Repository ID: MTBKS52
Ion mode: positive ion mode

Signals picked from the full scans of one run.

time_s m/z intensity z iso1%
321 558.024 1.4e1 - -
321 507.081 2.3e1 - -
321 862.103 6.1e0 - -
322 191.143 2.1e1 - -
322 799.068 1.2e1 - -
322 139.027 8.1e0 - -
322 133.101 2.0e1 - -
322 209.071 5.1e0 - -
323 100.513 8.1e0 - -
323 141.959 3.7e1 - -
323 145.928 7.3e0 - -
323 199.984 5.1e0 - -
324 236.939 6.1e0 - -
324 114.977 9.9e0 - -
325 128.955 4.8e1 - -
325 835.198 2.2e1 - -
325 159.969 1.2e1 - -
326 186.955 3.0e1 - -
326 815.139 1.7e1 - -
326 102.091 8.1e0 - -
328 149.020 8.6e0 - -
328 110.022 1.5e1 - -
329 283.142 6.1e0 - -
329 130.006 6.1e0 - -
330 157.999 1.5e1 - -
331 834.172 1.1e1 - -
331 100.510 1.0e1 - -
331 139.023 8.1e0 - -
332 186.952 3.5e1 - -
332 177.051 7.1e0 - -
332 117.965 5.5e0 - -
332 754.198 3.7e1 - -
333 331.064 4.2e1 - -
333 516.130 3.5e1 - -
333 671.146 2.0e1 - -
333 141.963 3.6e1 - -
333 130.009 6.1e0 - -
334 158.004 1.2e1 - -
334 159.957 8.6e0 - -
334 115.972 1.9e1 - -
334 114.970 1.3e1 - -
336 186.954 3.5e1 - -
336 143.962 1.1e1 - -
337 111.989 2.4e1 - -
337 139.997 8.7e0 - -
337 130.006 8.1e0 - -
339 128.953 4.8e1 - -
339 112.961 1.5e1 - -
339 149.956 7.4e0 - -
341 171.995 9.1e0 - -
342 139.023 6.1e0 - -
343 741.160 4.8e1 - -
343 169.977 1.2e1 - -
343 159.963 7.4e0 - -
343 141.963 3.9e1 - -
343 102.015 7.1e0 - -
344 115.971 1.7e1 - -
344 156.964 1.1e1 - -
344 493.097 1.9e1 - -
344 774.223 1.1e1 - -
344 126.964 8.1e0 - -
345 145.931 1.7e1 - -
345 112.973 8.1e0 - -
346 791.192 1.0e1 - -
346 130.018 7.1e0 - -
347 253.129 7.9e0 - -
347 213.143 2.4e1 - -
347 111.990 2.1e1 - -
347 102.031 9.1e0 - -
348 114.974 1.2e1 - -
349 141.960 4.1e1 - -
349 331.063 3.4e1 - -
349 330.069 8.1e0 - -
350 128.954 5.7e1 - -
350 100.514 1.1e1 - -
350 741.138 7.4e0 - -
350 139.023 7.1e0 - -
351 112.019 2.3e1 - -
351 111.527 8.0e0 - -
351 102.097 7.1e0 - -
352 759.155 2.6e1 - -
352 219.090 1.3e1 - -
352 156.963 8.9e0 - -
352 112.965 9.1e0 - -
353 154.992 1.4e1 - -
353 117.961 9.1e0 - -
353 111.985 1.9e1 - -
354 159.968 1.1e1 - -
355 110.024 1.3e1 - -
355 139.990 1.1e1 - -
356 115.973 1.4e1 - -
356 169.983 1.0e1 - -
356 1209.447 1.0e1 - -
357 139.039 3.4e1 - -
357 121.031 2.5e1 - -
358 1463.926 5.4e1 - -
358 358.122 2.3e1 - -
358 145.933 1.2e1 - -
358 340.118 1.3e1 - -
358 717.135 9.2e0 - -
359 171.995 1.0e1 - -
359 182.979 1.6e1 - -
359 102.099 7.1e0 - -
360 925.050 7.1e0 - -
362 211.127 5.5e1 - -
362 100.512 1.3e1 - -
362 685.123 5.1e0 - -
364 112.016 2.3e1 - -
364 156.968 9.1e0 - -
364 469.081 2.6e1 - -
364 111.988 1.5e1 - -
364 159.962 1.0e1 - -
365 557.122 1.2e1 - -
366 659.149 4.1e1 - -
366 775.139 3.4e1 - -
366 111.525 1.0e1 - -
366 112.520 7.1e0 - -
366 102.032 6.5e0 - -
367 570.317 1.1e1 - -
367 672.152 1.4e1 - -
367 130.011 1.1e1 - -
368 143.958 1.1e1 - -
369 211.120 6.7e0 - -
370 110.020 1.7e1 - -
370 100.511 8.1e0 - -
370 139.022 6.1e0 - -
371 171.995 1.0e1 - -
371 117.965 8.1e0 - -
373 117.936 6.8e0 - -
374 139.983 1.0e1 - -
375 557.123 4.3e1 - -
375 186.953 3.0e1 - -
375 659.133 1.4e1 - -
375 100.515 1.1e1 - -
376 171.997 1.4e1 - -
376 114.969 7.8e0 - -
376 139.019 7.1e0 - -
376 165.988 6.1e0 - -
377 159.962 9.1e0 - -
378 690.158 2.4e1 - -
378 157.999 1.2e1 - -
379 141.959 4.4e1 - -
379 171.993 1.3e1 - -
380 509.114 1.2e1 - -
380 527.125 1.1e1 - -
380 179.145 2.3e1 - -
380 115.968 1.6e1 - -
380 154.993 1.1e1 - -
381 111.987 2.1e1 - -
381 258.881 7.6e0 - -
382 158.006 1.7e1 - -
383 669.122 3.1e1 - -
383 112.961 1.1e1 - -
384 117.959 1.5e1 - -
385 778.172 2.4e1 - -
385 110.022 1.6e1 - -
386 141.961 4.6e1 - -
386 879.093 9.1e0 - -
386 874.102 2.6e1 - -
386 177.049 2.1e1 - -
386 659.057 1.0e1 - -
386 236.934 9.1e0 - -
386 102.031 6.5e0 - -
386 139.028 6.1e0 - -
387 128.954 4.7e1 - -
387 555.105 6.1e0 - -
388 241.879 8.1e0 - -
388 112.017 3.5e1 - -
388 110.019 1.7e1 - -
390 158.007 2.0e1 - -
391 117.964 8.3e0 - -
391 127.969 7.1e0 - -
391 102.103 6.1e0 - -
392 100.513 1.3e1 - -
392 171.145 6.1e0 - -
393 139.020 9.6e0 - -
393 113.025 6.1e0 - -
393 110.021 1.9e1 - -
393 112.523 5.8e0 - -
394 117.937 1.1e1 - -
395 171.993 1.6e1 - -
395 114.974 9.1e0 - -
396 126.958 6.1e0 - -
396 156.964 1.1e1 - -
396 143.964 1.0e1 - -
396 102.036 9.5e0 - -
396 149.957 9.1e0 - -
397 159.968 1.2e1 - -
397 124.963 5.2e0 - -
398 111.988 2.9e1 - -
398 139.024 8.1e0 - -
398 117.937 7.1e0 - -
400 112.018 2.9e1 - -
400 115.969 1.7e1 - -
401 112.019 2.8e1 - -
401 141.963 3.9e1 - -
402 141.959 4.2e1 - -
402 111.523 1.0e1 - -
403 114.974 1.3e1 - -
403 149.954 1.0e1 - -
403 102.016 7.1e0 - -
403 158.002 1.7e1 - -
403 159.965 1.2e1 - -
404 139.993 1.4e1 - -
404 117.960 6.2e0 - -
405 102.093 7.1e0 - -
406 169.972 1.4e1 - -
406 236.933 1.0e1 - -
406 102.037 6.8e0 - -
407 182.977 1.6e1 - -
408 110.022 1.9e1 - -
408 156.971 1.4e1 - -
408 821.141 8.8e0 - -
408 137.963 7.1e0 - -
408 124.962 6.1e0 - -
408 112.969 1.3e1 - -
408 126.969 7.1e0 - -
409 112.021 2.4e1 - -
409 114.967 6.1e0 - -
410 186.954 4.7e1 - -
410 145.928 1.0e1 - -
410 100.018 5.1e0 - -
411 186.959 4.1e1 - -
411 100.511 1.4e1 - -
412 113.019 8.1e0 - -
412 141.962 5.0e1 - -
412 182.980 1.1e1 - -
414 100.515 1.9e1 - -
414 112.965 1.6e1 - -
415 158.006 1.5e1 - -
415 241.878 1.2e1 - -
415 126.958 6.1e0 - -
416 100.015 6.1e0 - -
416 171.993 1.6e1 - -
416 599.155 5.1e0 - -
416 557.133 5.1e0 - -
417 114.973 1.7e1 - -
417 154.992 1.9e1 - -
418 112.018 3.0e1 - -
421 139.960 6.5e0 - -
422 271.054 1.1e1 - -
422 111.523 8.1e0 - -
423 186.954 4.1e1 - -
423 139.988 1.7e1 - -
423 557.121 1.5e1 - -
423 208.936 7.1e0 - -
423 112.017 3.1e1 - -
423 182.981 1.1e1 - -
424 110.020 2.4e1 - -
424 156.974 1.4e1 - -
424 115.964 2.0e1 - -
424 877.187 5.1e0 - -
425 126.955 6.4e0 - -
425 115.970 2.1e1 - -
425 114.973 8.1e0 - -
426 112.964 1.2e1 - -
426 509.133 5.6e0 - -
427 111.984 2.3e1 - -
427 549.085 1.2e1 - -
427 333.070 3.1e1 - -
428 100.512 1.4e1 - -
429 112.521 7.1e0 - -
429 265.209 7.1e0 - -
429 550.103 1.7e1 - -
431 365.119 2.7e1 - -
431 139.992 1.5e1 - -
431 383.130 5.6e1 - -
431 266.050 5.2e1 - -
431 360.256 3.9e1 - -
431 307.078 3.8e1 - -
431 692.311 9.8e0 - -
431 529.156 6.0e0 - -
432 374.275 4.2e1 - -
432 257.186 2.6e1 - -
432 267.062 2.4e1 - -
432 177.129 2.0e1 - -
432 135.123 1.4e1 - -
432 368.175 5.4e0 - -
432 294.207 5.2e1 - -
432 149.134 4.6e1 - -
432 385.130 4.3e1 - -
432 135.117 1.1e1 - -
433 117.935 6.8e0 - -
434 114.974 1.3e1 - -
434 102.026 6.1e0 - -
434 126.959 5.1e0 - -
434 558.131 8.1e0 - -
434 100.510 8.1e0 - -
435 186.953 4.1e1 - -
435 557.120 2.7e1 - -
435 171.992 1.3e1 - -
435 169.976 2.1e1 - -
436 100.514 1.4e1 - -
436 111.524 1.2e1 - -
436 117.964 1.0e1 - -
437 139.991 1.7e1 - -
437 140.992 8.1e0 - -
439 113.016 6.1e0 - -
439 659.093 6.1e0 - -
440 112.021 3.4e1 - -
440 112.967 1.5e1 - -
442 111.986 2.7e1 - -
442 115.967 1.8e1 - -
442 124.965 5.1e0 - -
442 117.964 1.2e1 - -
442 117.931 6.1e0 - -
443 100.015 5.8e0 - -
443 112.517 5.7e0 - -
444 111.521 1.1e1 - -
444 101.071 5.1e0 - -
445 165.995 6.1e0 - -
445 140.962 6.1e0 - -
446 186.957 4.5e1 - -
448 117.937 7.1e0 - -
448 401.144 1.4e1 - -
448 114.972 1.3e1 - -
448 102.012 5.1e0 - -
449 110.022 2.9e1 - -
449 126.968 6.1e0 - -
450 111.989 2.3e1 - -
450 117.968 6.1e0 - -
451 111.531 6.1e0 - -
452 159.963 9.6e0 - -
452 154.993 1.5e1 - -
452 184.979 8.1e0 - -
453 115.971 1.4e1 - -
453 171.996 1.3e1 - -
453 158.006 9.1e0 - -
453 186.952 3.9e1 - -
454 259.196 1.3e1 - -
454 128.954 5.1e1 - -
454 612.247 2.2e1 - -
455 376.287 3.8e1 - -
455 387.147 2.8e1 - -
455 147.118 2.5e1 - -
455 100.515 1.5e1 - -
455 112.964 1.4e1 - -
455 133.101 1.0e1 - -
455 241.181 7.1e0 - -
455 165.131 3.4e1 - -
456 169.980 1.3e1 - -
456 115.966 1.9e1 - -
456 150.140 1.0e1 - -
456 112.958 1.0e1 - -
457 171.105 8.3e0 - -
457 366.131 5.5e1 - -
457 719.338 2.0e1 - -
457 114.973 1.2e1 - -
458 133.103 1.9e1 - -
458 387.145 4.5e1 - -
458 362.281 3.2e1 - -
458 169.975 1.4e1 - -
458 151.113 9.6e0 - -
459 507.335 2.3e1 - -
459 135.120 2.3e1 - -
459 367.132 2.2e1 - -
459 121.105 8.1e0 - -
459 125.102 8.1e0 - -
459 598.279 4.1e1 - -
461 273.069 1.5e1 - -
462 111.522 8.1e0 - -
462 112.518 5.6e0 - -
463 100.510 1.5e1 - -
463 127.972 6.1e0 - -
463 198.162 1.3e1 - -
464 114.974 9.1e0 - -
464 271.076 5.1e1 - -
464 169.973 1.5e1 - -
464 105.073 1.0e1 - -
464 117.963 8.1e0 - -
464 107.086 7.1e0 - -
465 271.071 4.7e1 - -
465 485.212 2.7e1 - -
465 121.105 1.2e1 - -
465 123.084 8.2e0 - -
465 109.102 1.1e1 - -
466 239.062 1.7e1 - -
466 145.929 9.4e0 - -
466 100.014 5.1e0 - -
467 199.986 7.1e0 - -
467 111.990 2.3e1 - -
468 171.990 1.3e1 - -
469 165.984 8.1e0 - -
469 201.010 5.7e0 - -
469 143.964 1.0e1 - -
470 153.989 7.1e0 - -
470 110.023 2.5e1 - -
471 115.969 1.8e1 - -
471 102.029 1.2e1 - -
471 236.932 9.9e0 - -
472 186.954 5.0e1 - -
472 111.523 1.0e1 - -
472 275.871 5.1e0 - -
472 176.968 6.1e0 - -
473 139.027 8.1e0 - -
473 149.028 6.6e0 - -
474 114.972 1.2e1 - -
474 112.518 7.1e0 - -
475 100.512 1.7e1 - -
477 110.023 2.0e1 - -
